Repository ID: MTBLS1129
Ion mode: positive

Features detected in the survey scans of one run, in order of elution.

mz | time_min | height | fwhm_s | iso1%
817.935 | 3.08 | 4.9e3 | 3 | 91
481.233 | 3.09 | 5.2e3 | 2 | 85
569.635 | 3.09 | 5.0e3 | 3 | 93
491.260 | 3.09 | 4.3e3 | 3 | 65
556.990 | 3.09 | 2.5e4 | 3 | 92
486.287 | 3.09 | 1.6e4 | 3 | 50
834.977 | 3.09 | 7.0e3 | 3 | 91
652.412 | 3.09 | 6.5e3 | 2 | 30
260.185 | 3.09 | 6.5e3 | 3 | -
736.872 | 3.09 | 5.7e3 | 2 | -
427.482 | 3.09 | 4.4e3 | 3 | 60
486.785 | 3.10 | 8.3e3 | 3 | 35
569.643 | 3.10 | 5.1e3 | 3 | 90
614.340 | 3.10 | 4.2e3 | 3 | 116
539.298 | 3.11 | 3.5e4 | 2 | 81
808.440 | 3.11 | 1.2e4 | 2 | 89
536.571 | 3.11 | 8.7e3 | 3 | 88
272.933 | 3.11 | 8.7e3 | 8 | -
551.946 | 3.11 | 6.7e3 | 3 | -
590.819 | 3.11 | 4.7e3 | 2 | 31
243.206 | 3.12 | 2.5e4 | 3 | 13
726.340 | 3.12 | 1.1e4 | 3 | 115
651.325 | 3.12 | 4.7e3 | 2 | 74
556.326 | 3.12 | 8.2e3 | 3 | 81
575.641 | 3.12 | 8.1e3 | 3 | 87
451.217 | 3.12 | 7.0e3 | 3 | 23
575.972 | 3.12 | 6.3e3 | 2 | 59
471.259 | 3.13 | 4.7e4 | 3 | 30
326.826 | 3.13 | 8.6e3 | 2 | 62
940.516 | 3.13 | 8.3e3 | 2 | 46
633.325 | 3.13 | 5.1e3 | 3 | 59
489.733 | 3.13 | 1.1e4 | 2 | 57
422.550 | 3.13 | 6.1e3 | 3 | 66
680.357 | 3.13 | 5.4e3 | 3 | 39
272.936 | 3.14 | 8.7e3 | 8 | -
273.166 | 3.14 | 1.6e4 | 4 | 13
696.433 | 3.14 | 5.4e3 | 3 | 31
692.868 | 3.15 | 6.4e3 | 3 | 80
713.424 | 3.15 | 5.2e3 | 3 | 36
239.088 | 3.15 | 1.9e4 | 3 | -
